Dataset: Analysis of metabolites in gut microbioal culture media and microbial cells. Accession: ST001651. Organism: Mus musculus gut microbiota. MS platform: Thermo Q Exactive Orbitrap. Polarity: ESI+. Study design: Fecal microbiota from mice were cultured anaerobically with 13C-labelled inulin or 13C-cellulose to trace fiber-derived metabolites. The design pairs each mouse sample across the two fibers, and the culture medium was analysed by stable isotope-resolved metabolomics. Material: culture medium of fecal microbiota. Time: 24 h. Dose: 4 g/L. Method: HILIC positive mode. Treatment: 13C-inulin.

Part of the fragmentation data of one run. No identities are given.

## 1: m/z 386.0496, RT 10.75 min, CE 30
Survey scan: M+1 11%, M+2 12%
* 87.0098 2
* 129.1023 6
* 132.0114 10
* 133.0147 15
* 136.9725 7
* 147.0303 4
* 148.0336 100
* 149.0373 3
* 150.0294 2
* 240.1339 4
* 254.0422 25
* 255.0459 2
* 263.0151 3
* 272.1713 3

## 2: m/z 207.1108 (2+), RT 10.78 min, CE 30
* 84.0450 54
* 84.0814 20
* 102.0553 50
* 110.0716 66
* 116.0709 13
* 120.0115 100
* 129.1023 20
* 130.0499 49
* 144.0113 59
* 146.0270 15
* 162.0219 33
* 172.0061 15
* 184.1080 24
* 190.0167 82
* 207.1107 21
* 209.0589 19
* 221.1395 16
* 249.1344 16

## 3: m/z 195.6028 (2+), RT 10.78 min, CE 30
* 70.0659 7
* 72.0815 48
* 74.0066 8
* 74.0244 10
* 78.9677 14
* 84.0450 26
* 84.0814 11
* 106.9623 20
* 120.0116 44
* 122.0272 19
* 123.0112 14
* 148.0337 31
* 151.9834 59
* 177.9990 10
* 178.9831 13
* 179.1178 8
* 194.0845 100
* 197.1283 59

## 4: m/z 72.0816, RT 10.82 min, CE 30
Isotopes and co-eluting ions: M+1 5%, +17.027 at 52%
* 55.0551 7
* 57.0582 1
* 70.0659 1
* 72.0815 100

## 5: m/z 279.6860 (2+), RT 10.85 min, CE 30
* 70.0659 4
* 72.0815 3
* 84.0450 5
* 84.0814 9
* 120.0116 5
* 120.0810 4
* 130.0500 3
* 132.0114 6
* 133.0148 5
* 146.0269 4
* 146.1086 4
* 148.0337 21
* 149.0234 3
* 163.0614 8
* 183.1494 5
* 206.1519 27
* 206.6536 7
* 279.6859 100

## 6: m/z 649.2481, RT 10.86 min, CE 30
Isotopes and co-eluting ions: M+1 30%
* 129.1023 6
* 146.0269 5
* 148.0605 2
* 217.0639 6
* 223.1076 4
* 240.1341 3
* 241.1180 20
* 245.0587 7
* 258.1446 100
* 259.1483 11

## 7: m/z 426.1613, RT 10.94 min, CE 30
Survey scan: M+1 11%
* 134.0711 3
* 146.0269 2
* 180.0765 100
* 181.0800 8
* 251.1136 5
* 279.1084 6

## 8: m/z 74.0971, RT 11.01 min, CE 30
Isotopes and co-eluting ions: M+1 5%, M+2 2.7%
* 55.0551 6
* 58.0661 1
* 72.0815 54
* 74.0971 100

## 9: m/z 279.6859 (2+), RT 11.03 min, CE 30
* 70.0659 4
* 72.0815 3
* 84.0449 4
* 84.0813 9
* 120.0115 6
* 120.0808 4
* 130.0499 6
* 130.0863 9
* 132.0114 4
* 133.0147 5
* 147.1127 7
* 148.0337 17
* 183.1490 4
* 206.1518 25
* 206.6536 6
* 219.1252 4
* 235.0380 3
* 279.6858 100

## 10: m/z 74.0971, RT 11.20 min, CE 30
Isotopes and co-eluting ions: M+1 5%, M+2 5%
* 55.0551 5
* 72.0815 78
* 74.0971 100

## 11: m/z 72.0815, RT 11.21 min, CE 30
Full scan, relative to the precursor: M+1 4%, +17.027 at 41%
* 55.0551 8
* 57.0582 2
* 70.0659 2
* 72.0815 100

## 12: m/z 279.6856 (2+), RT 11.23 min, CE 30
* 57.0708 2
* 70.0659 3
* 72.0815 4
* 84.0813 14
* 102.0455 3
* 120.0114 2
* 120.0809 5
* 130.0862 16
* 132.0114 4
* 133.0148 3
* 146.1086 3
* 147.1125 3
* 148.0337 13
* 149.0233 4
* 183.1489 3
* 206.1518 27
* 206.6535 5
* 279.6859 100

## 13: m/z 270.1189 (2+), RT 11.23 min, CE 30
* 72.0815 11
* 74.0066 26
* 84.0450 73
* 100.0761 36
* 102.0828 28
* 120.0115 100
* 122.0946 13
* 123.0979 10
* 127.0867 9
* 130.0499 96
* 159.0586 15
* 201.0963 14
* 202.0995 9
* 293.1912 9
* 357.1949 28
* 359.2018 23
* 410.1886 22
* 412.1958 22

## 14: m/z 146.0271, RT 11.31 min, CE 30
* 59.0410 3
* 72.0815 41
* 86.0606 2
* 88.0673 13
* 128.1070 18
* 129.1104 7
* 130.1137 100

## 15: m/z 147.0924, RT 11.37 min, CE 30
* 59.0410 3
* 72.0815 52
* 88.0673 13
* 89.0706 6
* 128.1070 8
* 129.1104 6
* 130.1137 100
* 131.1170 52

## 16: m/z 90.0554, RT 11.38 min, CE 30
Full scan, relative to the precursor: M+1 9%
* 53.0031 3
* 55.0551 3
* 61.0115 96
* 62.0149 3
* 63.0073 6
* 72.0815 100
* 73.0849 6

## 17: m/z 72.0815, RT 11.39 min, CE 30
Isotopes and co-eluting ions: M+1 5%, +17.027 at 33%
* 55.0551 7
* 57.0582 1
* 70.0659 1
* 72.0815 100

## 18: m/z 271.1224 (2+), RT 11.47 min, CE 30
* 74.0066 22
* 84.0449 51
* 100.0761 20
* 102.0827 18
* 120.0115 72
* 130.0499 62
* 195.0763 16
* 211.1440 38
* 212.1031 12
* 213.0868 100
* 213.1231 38
* 228.1705 14
* 253.1655 13
* 255.1085 32
* 357.1949 18
* 359.2021 17
* 410.1882 18
* 412.1952 16

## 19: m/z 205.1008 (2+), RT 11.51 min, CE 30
* 70.0659 8
* 72.0815 10
* 84.0814 14
* 110.0716 59
* 130.0863 8
* 149.0233 21
* 152.5737 27
* 153.0756 7
* 156.0768 9
* 175.5767 17
* 182.0980 100
* 182.5997 16
* 187.1076 7
* 188.0702 9
* 191.1429 16
* 205.1008 28
* 254.1246 16
* 272.1350 18

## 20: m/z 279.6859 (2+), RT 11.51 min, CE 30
* 70.0659 8
* 72.0815 6
* 84.0814 10
* 116.0708 9
* 120.0809 4
* 123.0919 4
* 130.0862 6
* 132.0114 20
* 133.0149 7
* 146.1086 6
* 147.0304 4
* 148.0336 27
* 149.0232 10
* 183.1491 5
* 206.1518 31
* 206.6535 8
* 278.1537 33
* 279.6858 100

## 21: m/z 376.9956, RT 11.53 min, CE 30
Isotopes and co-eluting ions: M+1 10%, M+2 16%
* 88.0398 100
* 89.0431 3
* 120.0115 25
* 122.0271 4
* 151.9833 13
* 166.9288 4
* 206.9778 2
* 209.9709 4
* 224.0042 6
* 237.9657 3
* 255.9762 21
* 257.9919 4

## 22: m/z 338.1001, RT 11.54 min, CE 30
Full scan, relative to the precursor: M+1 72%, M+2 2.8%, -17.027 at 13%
* 68.0502 5
* 70.0569 3
* 114.0552 100
* 115.0585 15
* 116.0618 59
* 117.0652 26

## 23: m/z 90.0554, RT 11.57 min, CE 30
* 61.0115 14
* 72.0815 100
* 73.0849 5

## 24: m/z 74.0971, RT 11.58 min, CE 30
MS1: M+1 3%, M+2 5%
* 55.0551 5
* 72.0815 75
* 74.0971 100

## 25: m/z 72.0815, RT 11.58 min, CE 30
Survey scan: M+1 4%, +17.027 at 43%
* 55.0551 6
* 57.0582 1
* 70.0659 1
* 72.0815 100

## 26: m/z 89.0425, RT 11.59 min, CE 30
* 61.0115 13
* 72.0815 100
* 73.0848 4
* 89.0424 15

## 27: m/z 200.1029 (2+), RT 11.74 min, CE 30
* 70.0295 100
* 70.0658 27
* 72.0815 30
* 74.0243 22
* 74.0972 22
* 84.0451 26
* 84.0814 46
* 110.0714 26
* 120.0115 58
* 123.0806 39
* 129.1024 38
* 134.0762 78
* 142.5895 33
* 156.0767 99
* 191.5896 58
* 198.1852 92
* 200.1028 31
* 201.9985 36

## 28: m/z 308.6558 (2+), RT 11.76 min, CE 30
* 70.0658 8
* 72.0815 15
* 84.0814 100
* 88.0398 24
* 100.0760 9
* 129.1023 42
* 130.0863 38
* 134.0448 25
* 146.0811 20
* 147.1128 11
* 175.9836 10
* 251.1422 15
* 261.1081 8
* 308.6560 17
* 310.1668 8
* 327.1772 30
* 355.1717 20
* 372.1983 16

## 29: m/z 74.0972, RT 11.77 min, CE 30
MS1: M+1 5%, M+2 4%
* 55.0551 4
* 72.0815 58
* 74.0971 100

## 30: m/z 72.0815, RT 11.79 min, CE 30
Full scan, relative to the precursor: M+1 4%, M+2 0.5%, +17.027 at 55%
* 55.0551 7
* 57.0582 1
* 70.0659 1
* 72.0815 100

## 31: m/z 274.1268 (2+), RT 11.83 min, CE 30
* 70.0295 36
* 72.0815 14
* 84.0450 40
* 84.0814 22
* 100.0219 15
* 102.0553 20
* 121.0875 20
* 122.0272 19
* 129.1022 14
* 130.0499 23
* 175.0712 16
* 213.1231 25
* 257.1427 17
* 258.1460 27
* 259.1438 28
* 272.1352 17
* 272.1965 100
* 276.1703 19

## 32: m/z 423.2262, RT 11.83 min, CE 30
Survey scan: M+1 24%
* 84.0814 3
* 129.1023 5
* 146.0269 3
* 148.0604 4
* 212.0950 100
* 213.0989 7

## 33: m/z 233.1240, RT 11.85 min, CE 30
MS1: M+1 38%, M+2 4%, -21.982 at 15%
* 60.0565 33
* 70.0659 17
* 72.0815 59
* 77.0708 14
* 84.0814 28
* 102.0828 8
* 113.1076 62
* 116.0708 10
* 118.0613 10
* 128.0706 31
* 130.0975 17
* 158.0923 8
* 174.0759 20
* 190.1823 13
* 215.0845 9
* 216.0977 16
* 216.1615 24
* 233.1242 100

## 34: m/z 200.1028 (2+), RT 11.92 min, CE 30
* 70.0295 95
* 70.0659 27
* 72.0815 23
* 74.0971 27
* 84.0813 42
* 110.0715 35
* 120.0115 77
* 123.0804 32
* 129.1023 44
* 134.0762 90
* 142.5894 47
* 156.0767 100
* 191.5896 68
* 198.1850 81
* 200.1029 28
* 201.9990 41
* 202.0164 20
* 284.1714 20

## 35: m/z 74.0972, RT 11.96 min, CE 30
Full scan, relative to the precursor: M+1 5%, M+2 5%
* 55.0551 5
* 72.0815 58
* 74.0971 100

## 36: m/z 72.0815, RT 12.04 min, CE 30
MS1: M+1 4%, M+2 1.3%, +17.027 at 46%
* 55.0551 10
* 57.0582 2
* 70.0659 2
* 72.0815 100

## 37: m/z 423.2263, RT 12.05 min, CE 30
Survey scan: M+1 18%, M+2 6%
* 129.1023 2
* 212.0949 100
* 213.0986 8

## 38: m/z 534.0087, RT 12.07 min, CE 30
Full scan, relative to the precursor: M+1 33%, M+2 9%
* 72.0815 3
* 100.0219 22
* 144.0113 5
* 145.0192 14
* 195.1126 22
* 212.1392 55
* 213.1425 5
* 226.1548 32
* 301.0091 6
* 316.0512 4
* 317.0039 5
* 342.0306 3
* 344.9986 5
* 346.0072 31
* 347.0150 100
* 348.0191 18
* 359.0142 6
* 402.9876 6

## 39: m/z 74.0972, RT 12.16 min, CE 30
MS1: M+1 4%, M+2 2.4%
* 55.0551 4
* 57.0582 1
* 72.0815 17
* 74.0971 100

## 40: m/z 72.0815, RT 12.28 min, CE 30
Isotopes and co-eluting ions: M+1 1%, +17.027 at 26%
* 53.0395 1
* 55.0551 15
* 56.0585 1
* 57.0582 3
* 70.0659 3
* 72.0815 100

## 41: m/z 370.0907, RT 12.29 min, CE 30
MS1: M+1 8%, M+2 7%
* 74.0066 6
* 133.0147 15
* 134.0907 12
* 174.0678 6
* 191.0751 5
* 192.0784 4
* 202.0627 5
* 203.0659 10
* 205.0814 3
* 221.0572 17
* 237.0804 13
* 238.0837 100
* 239.0874 4
* 248.0681 13
* 249.0714 92
* 250.0794 13
* 251.0876 3
* 370.0909 9

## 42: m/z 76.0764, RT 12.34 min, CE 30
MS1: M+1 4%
* 58.0660 100
* 59.0694 5
* 74.0972 48
* 76.0764 9

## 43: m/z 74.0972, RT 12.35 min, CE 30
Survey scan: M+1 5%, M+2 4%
* 55.0552 5
* 72.0816 43
* 74.0972 100

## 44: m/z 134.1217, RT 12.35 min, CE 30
* 62.0520 2
* 72.0815 35
* 73.0849 2
* 74.0518 16
* 115.0950 3
* 116.0983 100
* 117.1016 6
* 118.1050 5

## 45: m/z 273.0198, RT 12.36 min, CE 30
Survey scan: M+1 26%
* 74.0066 46
* 120.0116 100
* 122.0073 7
* 122.0272 9
* 164.9481 9
* 164.9585 40
* 165.9619 38
* 166.9653 12
* 182.9691 7
* 183.9724 8
* 189.9901 8
* 190.9934 7
* 208.0005 7
* 218.9884 6
* 226.0110 6
* 227.0144 6
* 235.9953 13
* 236.9987 12

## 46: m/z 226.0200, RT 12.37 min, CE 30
* 70.0659 3
* 74.0066 2
* 84.0813 3
* 118.9621 4
* 120.0115 4
* 125.0710 8
* 129.1022 2
* 136.9725 6
* 153.0657 2
* 165.0546 3
* 181.1334 3
* 209.1283 100
* 210.1319 13
* 224.1280 7

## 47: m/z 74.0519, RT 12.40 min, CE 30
* 55.0551 7
* 72.0815 100

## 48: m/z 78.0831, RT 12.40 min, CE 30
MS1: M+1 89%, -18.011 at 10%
* 53.0031 2
* 58.0660 100
* 59.0500 2
* 59.0694 8
* 60.0727 18
* 61.0760 18
* 76.0764 9
* 76.0949 18

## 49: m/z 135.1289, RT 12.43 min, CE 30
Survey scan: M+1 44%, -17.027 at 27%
* 72.0815 37
* 73.0848 3
* 74.0518 17
* 76.0948 5
* 116.0982 100
* 117.1015 10
* 118.1049 10
* 119.1082 5
* 120.1115 4
* 133.1245 22
* 135.1313 2

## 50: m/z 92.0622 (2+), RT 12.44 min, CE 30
* 55.0551 19
* 58.9959 4
* 72.0815 70
* 73.0478 4
* 73.0656 20
* 73.0850 48
* 74.0793 4
* 74.0880 16
* 75.0633 5
* 75.0915 16
* 76.0949 100
* 90.0556 32
* 90.0740 28
* 90.0919 50
* 92.0621 35
* 95.0497 6
* 98.9760 3
* 116.6045 4

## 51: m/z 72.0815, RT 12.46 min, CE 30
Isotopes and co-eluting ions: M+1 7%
* 55.0551 5
* 57.0582 1
* 70.0659 1
* 72.0815 100

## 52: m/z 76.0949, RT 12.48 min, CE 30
* 58.0660 100
* 59.0500 2
* 59.0695 4
* 74.0971 47
* 76.0949 26

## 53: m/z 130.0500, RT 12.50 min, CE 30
* 72.0451 14
* 72.0815 34
* 114.0916 100

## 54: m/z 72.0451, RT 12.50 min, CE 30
* 55.0551 100
* 57.0582 22
* 70.0659 21

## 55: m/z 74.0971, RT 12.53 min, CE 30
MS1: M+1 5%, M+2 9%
* 55.0551 5
* 72.0815 100
* 74.0971 84

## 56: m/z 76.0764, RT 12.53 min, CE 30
* 58.0660 100
* 59.0695 5
* 74.0971 59
* 76.0764 7

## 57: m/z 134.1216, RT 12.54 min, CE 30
* 72.0815 37
* 73.0848 2
* 74.0518 17
* 115.0949 4
* 116.0982 100
* 117.1015 6
* 118.1050 5

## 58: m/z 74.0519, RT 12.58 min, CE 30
* 55.0552 4
* 72.0815 100

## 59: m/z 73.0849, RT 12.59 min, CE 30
* 55.0551 64
* 57.0582 11
* 73.0848 100

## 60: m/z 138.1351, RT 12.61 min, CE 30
* 75.0552 15
* 75.0916 2
* 76.0949 37
* 119.1083 10
* 120.1116 100
* 136.1346 2

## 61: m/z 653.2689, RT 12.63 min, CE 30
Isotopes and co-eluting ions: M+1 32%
* 72.0815 4
* 114.0916 4
* 115.0950 2
* 116.0983 23
* 131.1180 19
* 132.1213 9
* 133.1246 100
* 134.1278 4
* 146.0270 3
* 217.0641 4
* 245.0589 6
* 259.0923 5

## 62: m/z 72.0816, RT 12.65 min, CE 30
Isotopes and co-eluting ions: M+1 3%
* 55.0552 3
* 57.0582 1
* 70.0659 1
* 72.0815 100

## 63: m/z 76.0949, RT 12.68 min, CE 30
* 58.0660 67
* 59.0685 3
* 74.0972 100
* 76.0949 93

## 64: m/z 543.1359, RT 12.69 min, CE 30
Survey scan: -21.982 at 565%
* 133.1247 7
* 170.0423 6
* 223.0685 6
* 241.0797 5
* 318.1056 4
* 324.0988 9
* 336.1161 16
* 352.0931 16
* 370.1034 73
* 370.1224 40
* 371.1053 14
* 371.1288 6
* 414.0938 5
* 465.1591 17
* 499.1466 100
* 500.1496 28
* 501.1437 4
* 543.1367 13

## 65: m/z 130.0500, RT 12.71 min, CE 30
* 72.0451 14
* 72.0815 35
* 114.0916 100

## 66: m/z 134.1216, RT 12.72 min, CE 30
* 62.0520 2
* 72.0815 36
* 73.0849 2
* 74.0518 16
* 115.0949 4
* 116.0983 100
* 117.1015 6
* 118.1050 5

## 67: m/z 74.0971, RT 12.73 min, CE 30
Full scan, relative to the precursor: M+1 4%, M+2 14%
* 55.0551 3
* 72.0815 100
* 74.0971 63

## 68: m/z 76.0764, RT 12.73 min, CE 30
* 58.0660 47
* 59.0685 3
* 74.0971 100

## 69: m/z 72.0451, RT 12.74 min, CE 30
* 55.0551 100
* 57.0582 21
* 70.0659 22

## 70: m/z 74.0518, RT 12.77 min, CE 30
* 55.0551 4
* 72.0815 100

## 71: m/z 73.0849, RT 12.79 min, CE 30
* 55.0552 58
* 57.0582 11
* 73.0849 100

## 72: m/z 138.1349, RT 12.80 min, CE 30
* 75.0552 15
* 75.0915 2
* 76.0949 36
* 119.1083 10
* 120.1116 100
* 136.1346 2

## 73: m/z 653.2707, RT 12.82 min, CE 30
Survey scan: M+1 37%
* 72.0815 3
* 114.0916 5
* 115.0949 2
* 116.0983 24
* 131.1180 19
* 132.1213 8
* 133.1246 100
* 134.1278 4
* 146.0269 3
* 217.0640 4
* 245.0588 6
* 259.0921 5

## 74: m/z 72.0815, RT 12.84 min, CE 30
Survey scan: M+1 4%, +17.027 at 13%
* 55.0551 4
* 57.0582 1
* 70.0659 1
* 72.0815 100
